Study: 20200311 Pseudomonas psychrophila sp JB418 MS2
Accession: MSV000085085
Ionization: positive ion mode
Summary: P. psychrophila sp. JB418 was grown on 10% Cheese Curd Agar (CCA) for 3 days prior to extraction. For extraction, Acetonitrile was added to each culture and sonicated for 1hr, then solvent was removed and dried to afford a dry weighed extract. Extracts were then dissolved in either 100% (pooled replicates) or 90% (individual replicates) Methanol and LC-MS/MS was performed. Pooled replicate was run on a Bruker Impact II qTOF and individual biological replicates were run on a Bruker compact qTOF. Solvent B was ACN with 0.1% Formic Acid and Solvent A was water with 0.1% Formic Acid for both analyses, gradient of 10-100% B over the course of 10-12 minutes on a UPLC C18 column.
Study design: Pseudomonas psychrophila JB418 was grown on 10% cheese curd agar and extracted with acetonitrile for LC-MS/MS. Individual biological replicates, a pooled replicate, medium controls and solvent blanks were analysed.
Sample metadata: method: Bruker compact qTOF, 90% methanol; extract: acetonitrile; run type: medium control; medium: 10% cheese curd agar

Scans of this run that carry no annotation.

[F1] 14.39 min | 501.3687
171.066 2% / 172.113 4% / 178.928 2% / 219.134 2% / 223.062 2% / 226.099 2% / 303.250 2% / 306.072 2% / 308.303 2% / 313.187 3% / 345.165 2% / 382.004 3% / 384.015 2% / 499.362 3% / 501.374 100%

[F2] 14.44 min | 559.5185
232.090 6% / 320.256 6% / 387.029 6% / 557.442 30% / 559.516 100%

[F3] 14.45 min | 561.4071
251.186 10% / 262.174 6% / 311.081 6% / 345.225 6% / 387.226 7% / 430.695 7% / 441.801 6% / 559.356 6% / 559.416 19% / 559.449 32% / 559.521 100%

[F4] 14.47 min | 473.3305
158.994 2% / 159.124 2% / 167.109 3% / 172.116 100% / 173.117 12% / 174.117 8% / 176.075 3% / 180.044 2% / 215.125 3% / 223.977 2% / 224.018 2% / 232.105 2% / 242.078 2% / 261.079 2% / 269.053 2% / 270.014 2% / 278.143 3% / 285.034 3% / 286.035 5% / 286.070 2% / 287.033 2% / 288.051 3% / 301.111 2% / 313.096 2% / 320.265 2% / 345.096 3% / 366.115 2% / 397.154 2% / 397.283 2% / 431.135 3% / 432.301 3% / 460.327 2% / 471.100 3% / 471.166 3% / 471.364 8% / 471.419 2%

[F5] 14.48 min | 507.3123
156.075 10% / 210.104 11% / 219.111 11% / 238.951 11% / 437.193 21% / 460.338 10% / 505.337 100%

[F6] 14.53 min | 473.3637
172.114 100% / 173.121 18% / 174.110 6% / 174.145 3% / 286.037 6% / 362.179 2% / 471.119 6% / 471.358 14% / 471.408 9%

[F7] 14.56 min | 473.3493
156.082 1% / 172.116 13% / 173.121 2% / 174.108 1% / 268.023 1% / 286.028 2% / 288.030 1% / 300.055 1% / 397.157 1% / 435.156 1% / 471.105 17% / 471.322 1% / 471.371 2% / 473.345 100%

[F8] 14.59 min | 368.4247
168.080 2% / 170.096 3% / 184.114 3% / 190.148 2% / 212.140 4% / 283.264 4% / 288.200 2% / 324.320 88% / 325.328 13% / 348.828 3% / 366.407 3% / 368.426 100%

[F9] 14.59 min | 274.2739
145.101 5% / 148.085 6% / 151.954 3% / 157.096 2% / 162.012 5% / 164.106 4% / 167.950 4% / 169.976 4% / 172.093 7% / 172.178 6% / 176.092 4% / 179.958 5% / 182.186 5% / 184.206 6% / 184.989 4% / 187.125 4% / 190.972 5% / 200.088 5% / 202.137 5% / 205.931 4% / 212.017 3% / 212.239 14% / 230.173 3% / 254.058 3% / 256.258 57% / 257.262 17% / 268.074 5% / 272.248 5% / 274.277 100%

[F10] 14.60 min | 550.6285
172.986 2% / 201.045 2% / 208.905 1% / 226.947 4% / 246.948 1% / 277.909 2% / 287.037 1% / 291.104 1% / 297.331 2% / 310.305 3% / 313.066 1% / 352.301 1% / 412.223 1% / 414.958 1% / 415.179 1% / 441.787 1% / 472.216 2% / 481.249 1% / 489.690 1% / 503.887 1% / 505.431 1% / 531.596 2% / 547.848 1% / 548.600 2% / 550.625 100%

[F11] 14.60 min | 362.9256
148.987 5% / 158.964 100% / 159.001 22% / 189.205 10% / 200.208 10% / 220.008 5% / 226.951 21% / 227.966 5% / 228.037 11% / 268.306 10% / 269.304 10% / 290.192 12% / 317.053 11% / 329.229 5% / 348.297 16%

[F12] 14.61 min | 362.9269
158.964 100% / 159.968 9% / 182.037 4% / 185.048 8% / 217.880 4% / 225.198 7% / 226.953 26% / 228.958 6% / 243.083 7% / 248.984 7% / 257.866 5% / 268.290 15% / 289.205 7% / 293.059 7% / 300.035 5% / 305.179 9% / 306.085 4% / 317.193 5% / 319.115 4% / 320.230 7% / 321.345 4% / 321.670 11% / 344.308 9% / 361.221 6% / 361.311 6%

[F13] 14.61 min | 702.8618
147.956 2% / 157.033 2% / 158.965 21% / 163.940 2% / 184.076 50% / 191.152 3% / 216.934 3% / 226.950 100% / 227.955 11% / 228.929 3% / 228.953 2% / 241.008 2% / 250.964 2% / 294.952 5% / 295.941 2% / 306.886 2% / 318.905 4% / 351.990 2% / 355.343 2% / 362.923 7% / 362.955 2% / 383.311 2% / 387.093 3% / 389.943 3% / 402.179 2% / 409.271 2% / 420.869 2% / 430.808 2% / 430.954 3% / 447.306 2% / 515.888 2% / 539.838 2% / 553.957 2% / 633.508 6% / 677.468 2% / 682.402 3%

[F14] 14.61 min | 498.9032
154.132 12% / 158.966 94% / 159.959 10% / 162.057 14% / 175.946 9% / 184.895 11% / 209.122 9% / 224.016 7% / 226.953 100% / 227.953 10% / 228.968 8% / 242.853 9% / 246.950 8% / 268.839 9% / 268.904 9% / 276.845 8% / 277.214 9% / 285.861 11% / 296.868 8% / 298.094 10% / 307.844 8% / 310.960 7% / 311.923 9% / 312.054 7% / 328.199 10% / 339.039 7% / 348.851 10% / 369.800 10% / 378.213 10% / 385.830 8% / 428.786 12% / 434.014 8% / 454.223 13% / 461.838 9% / 464.268 11% / 497.329 8%

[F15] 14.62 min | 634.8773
145.902 5% / 156.091 6% / 158.962 39% / 181.008 7% / 182.104 6% / 196.110 6% / 218.096 5% / 226.950 100% / 227.963 7% / 231.073 6% / 235.916 7% / 247.064 7% / 288.929 6% / 290.068 7% / 293.201 6% / 294.939 8% / 317.792 6% / 323.893 6% / 353.848 6% / 355.286 6% / 357.301 6% / 371.156 5% / 377.269 6% / 385.867 5% / 416.301 6% / 422.787 6% / 458.356 6% / 493.420 6% / 525.319 6% / 569.312 7% / 576.021 7% / 581.818 7% / 598.851 8% / 600.323 7% / 630.337 8% / 633.336 8%

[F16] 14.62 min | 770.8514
158.964 20% / 158.979 19% / 164.008 15% / 168.077 9% / 174.934 7% / 184.074 40% / 189.001 9% / 226.951 100% / 227.951 10% / 235.933 9% / 237.916 7% / 238.911 6% / 246.853 9% / 248.869 7% / 252.884 10% / 256.885 11% / 259.127 10% / 277.984 8% / 292.934 7% / 306.894 10% / 308.897 8% / 324.928 6% / 344.117 9% / 349.881 6% / 362.920 25% / 374.832 7% / 410.874 7% / 413.222 9% / 417.828 12% / 458.432 7% / 463.884 6% / 472.845 7% / 499.769 8% / 620.681 8% / 627.555 7% / 660.539 10%

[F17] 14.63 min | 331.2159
156.866 14% / 157.087 9% / 158.094 21% / 162.883 8% / 171.101 8% / 172.860 45% / 174.130 7% / 174.870 12% / 176.881 18% / 185.882 8% / 186.872 31% / 187.872 8% / 188.873 13% / 189.869 11% / 190.870 60% / 192.880 13% / 200.868 28% / 201.866 13% / 202.874 24% / 203.883 10% / 204.880 55% / 205.876 12% / 206.875 18% / 208.879 50% / 209.887 10% / 214.869 8% / 218.876 20% / 218.903 8% / 222.897 15% / 226.896 22% / 228.874 10% / 238.894 8% / 258.125 7% / 301.172 19% / 316.196 17% / 331.217 100%

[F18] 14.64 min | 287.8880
151.869 11% / 155.868 18% / 156.868 35% / 160.867 12% / 161.059 11% / 162.874 17% / 164.897 10% / 166.901 9% / 171.870 36% / 172.865 50% / 172.892 26% / 174.879 11% / 176.891 12% / 180.881 28% / 184.869 15% / 185.893 9% / 188.889 16% / 189.874 10% / 190.871 100% / 195.818 10% / 196.876 17% / 200.874 42% / 201.863 19% / 207.885 18% / 208.880 50% / 208.952 10% / 218.891 22% / 226.913 12% / 233.893 20% / 236.881 10% / 239.796 11% / 239.904 10% / 240.901 13% / 241.968 11% / 262.813 9% / 265.802 11%

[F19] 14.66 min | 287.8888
147.856 8% / 153.005 9% / 154.872 9% / 154.960 10% / 156.866 15% / 157.879 9% / 161.872 16% / 162.879 21% / 164.876 10% / 170.874 13% / 171.868 12% / 172.860 55% / 173.902 9% / 180.884 10% / 180.897 11% / 187.880 10% / 189.878 13% / 190.872 100% / 194.900 12% / 198.871 11% / 200.871 34% / 201.867 31% / 203.869 14% / 204.883 15% / 206.890 8% / 207.888 16% / 208.886 36% / 208.917 8% / 214.802 9% / 218.870 10% / 222.898 20% / 224.907 11% / 226.899 19% / 227.736 8% / 236.912 10% / 239.916 8%

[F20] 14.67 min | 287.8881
144.863 10% / 144.890 11% / 156.869 16% / 160.907 9% / 161.871 7% / 162.874 14% / 162.903 9% / 170.869 11% / 171.870 10% / 172.867 58% / 173.875 18% / 178.870 14% / 178.907 11% / 179.880 7% / 180.888 15% / 188.883 16% / 189.874 10% / 190.873 100% / 192.947 8% / 193.886 8% / 198.893 7% / 200.870 38% / 201.865 20% / 202.871 10% / 204.902 14% / 207.880 11% / 208.886 30% / 217.872 8% / 218.901 7% / 222.898 18% / 226.894 22% / 228.888 8% / 233.897 8% / 240.911 17% / 257.797 9% / 265.808 8%

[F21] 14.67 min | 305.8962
144.871 11% / 145.871 32% / 159.890 9% / 161.088 10% / 161.874 11% / 162.878 25% / 163.886 11% / 171.868 9% / 172.872 16% / 173.871 100% / 177.873 15% / 179.882 9% / 180.907 13% / 186.878 9% / 187.858 23% / 187.905 10% / 188.867 18% / 189.872 10% / 190.173 10% / 190.868 46% / 191.876 26% / 195.880 9% / 197.899 10% / 198.897 11% / 200.871 25% / 200.917 8% / 201.872 15% / 204.896 14% / 205.860 8% / 208.892 16% / 217.868 19% / 235.869 22% / 240.895 12% / 242.909 8% / 263.820 10% / 302.848 8%

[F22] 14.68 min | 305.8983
144.867 22% / 145.873 69% / 159.889 15% / 162.879 26% / 163.885 46% / 165.885 14% / 169.990 13% / 172.862 33% / 173.873 100% / 177.866 26% / 177.909 18% / 179.880 24% / 180.890 33% / 184.882 12% / 187.863 44% / 188.895 13% / 189.875 18% / 190.876 36% / 191.882 57% / 193.900 15% / 194.907 21% / 197.896 17% / 198.871 20% / 200.868 13% / 202.875 12% / 203.912 13% / 207.875 15% / 208.883 42% / 210.878 13% / 212.865 12% / 215.910 13% / 217.855 22% / 222.910 23% / 226.897 16% / 235.865 13% / 276.810 12%

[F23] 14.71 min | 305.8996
144.867 16% / 144.884 15% / 145.878 83% / 155.873 15% / 159.856 18% / 159.885 20% / 161.870 19% / 162.882 21% / 163.889 46% / 171.869 14% / 172.870 49% / 173.871 100% / 177.870 22% / 177.900 35% / 179.875 14% / 179.907 16% / 180.889 18% / 187.862 20% / 189.874 24% / 190.871 68% / 191.882 25% / 194.904 22% / 195.875 16% / 195.899 16% / 197.891 28% / 200.887 19% / 202.876 17% / 206.827 17% / 208.882 22% / 215.904 29% / 216.875 15% / 217.858 38% / 235.868 21% / 240.909 16% / 253.878 43% / 267.887 15%

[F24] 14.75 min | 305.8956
144.862 18% / 145.876 65% / 151.868 17% / 161.872 15% / 163.884 48% / 164.885 13% / 170.865 20% / 172.866 26% / 173.869 100% / 177.862 62% / 177.900 23% / 179.885 21% / 181.904 13% / 187.856 26% / 188.884 15% / 189.878 20% / 190.870 46% / 191.880 37% / 192.894 13% / 197.889 17% / 200.879 18% / 203.101 14% / 207.891 14% / 208.880 30% / 212.873 17% / 213.905 16% / 217.888 14% / 224.897 18% / 225.917 21% / 226.894 14% / 235.874 18% / 240.910 18% / 253.879 21% / 267.902 14% / 282.925 13% / 296.862 14%

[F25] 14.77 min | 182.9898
144.890 5% / 144.926 5% / 145.989 100% / 146.972 19% / 146.993 13% / 148.967 11% / 149.982 7% / 150.976 9% / 154.957 6% / 156.949 7% / 157.001 6% / 159.968 8% / 160.002 17% / 161.023 10% / 164.986 26% / 170.911 10%

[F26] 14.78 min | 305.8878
145.875 51% / 159.857 19% / 159.890 21% / 162.884 24% / 163.883 36% / 164.872 12% / 171.864 18% / 172.866 47% / 173.871 100% / 177.863 37% / 177.897 20% / 179.878 21% / 180.883 14% / 181.898 21% / 187.861 32% / 187.900 12% / 189.877 31% / 190.876 31% / 191.880 41% / 192.874 18% / 194.898 14% / 195.884 15% / 197.888 15% / 198.976 13% / 199.872 28% / 200.868 14% / 202.871 16% / 205.894 14% / 206.878 15% / 208.894 13% / 211.904 13% / 213.892 24% / 215.911 17% / 218.866 14% / 226.911 11% / 235.869 13%

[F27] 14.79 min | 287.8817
144.868 10% / 144.912 7% / 146.888 6% / 156.868 21% / 157.873 13% / 162.876 12% / 170.874 9% / 172.862 42% / 173.867 9% / 174.876 8% / 179.895 9% / 180.886 14% / 188.865 7% / 189.879 14% / 190.872 100% / 191.883 9% / 194.909 8% / 196.885 11% / 197.892 8% / 199.870 8% / 200.869 33% / 201.864 11% / 202.882 7% / 204.859 6% / 204.884 10% / 207.880 11% / 208.882 35% / 218.879 8% / 219.875 23% / 220.880 7% / 222.898 11% / 224.918 7% / 226.896 30% / 226.949 7% / 228.869 10% / 240.908 14%

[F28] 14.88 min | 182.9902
145.988 100% / 146.977 6% / 148.977 8% / 149.188 4% / 149.981 6% / 150.968 10% / 152.897 5% / 155.072 8% / 156.944 7% / 160.004 41% / 164.986 6% / 165.010 15% / 173.977 6%

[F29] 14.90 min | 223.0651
145.991 100% / 146.971 37% / 147.928 14% / 149.942 12% / 150.068 10% / 150.970 12% / 150.985 12% / 151.026 11% / 155.980 15% / 158.977 13% / 159.968 76% / 160.024 11% / 160.950 12% / 166.912 10% / 168.870 13% / 168.983 12% / 170.897 11% / 173.987 49% / 174.958 12% / 174.999 11% / 177.880 11% / 181.896 11% / 187.877 11% / 191.000 38% / 192.933 15% / 193.929 14% / 197.030 12% / 197.852 12% / 200.041 14% / 203.911 13% / 204.077 12% / 206.924 14% / 207.033 20% / 207.054 18% / 209.009 30% / 212.872 11%

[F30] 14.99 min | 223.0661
144.982 11% / 145.002 11% / 145.990 73% / 146.888 10% / 146.970 8% / 147.028 9% / 149.011 9% / 150.969 37% / 154.929 11% / 155.998 9% / 157.879 12% / 157.974 8% / 159.971 100% / 160.017 9% / 160.978 13% / 161.005 10% / 161.961 12% / 166.008 8% / 169.871 9% / 171.989 14% / 173.984 19% / 174.030 8% / 175.982 20% / 177.866 11% / 178.040 9% / 179.003 9% / 180.921 8% / 181.981 9% / 191.007 33% / 196.994 9% / 206.917 11% / 207.036 9% / 208.033 8% / 209.011 17% / 210.014 9% / 211.855 8%

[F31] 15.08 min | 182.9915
144.993 11% / 145.992 100% / 148.993 6% / 150.970 16% / 153.908 9% / 154.929 11% / 155.974 30% / 156.945 14% / 157.872 7% / 159.980 17% / 160.004 31% / 160.905 11% / 160.992 9% / 163.993 10% / 164.993 9% / 172.986 8% / 176.984 8% / 178.012 8%

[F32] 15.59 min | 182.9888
145.992 100% / 146.959 6% / 148.983 6% / 149.001 6% / 151.052 5% / 154.905 5% / 158.962 12% / 160.003 22% / 160.028 7% / 161.017 11% / 163.015 5% / 164.981 5% / 165.943 7%

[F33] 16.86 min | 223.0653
144.906 10% / 145.991 9% / 146.968 8% / 147.027 5% / 147.044 6% / 151.021 14% / 152.064 6% / 154.939 8% / 155.981 8% / 156.974 10% / 157.005 5% / 158.911 5% / 159.910 8% / 159.976 10% / 160.008 12% / 162.019 9% / 164.976 11% / 167.003 5% / 169.005 7% / 173.985 8% / 178.958 5% / 183.906 6% / 189.002 5% / 189.024 9% / 190.073 6% / 191.000 74% / 192.002 22% / 192.964 7% / 194.015 6% / 198.983 6% / 204.916 6% / 207.029 56% / 209.012 100% / 210.006 16% / 211.002 17% / 214.978 5%
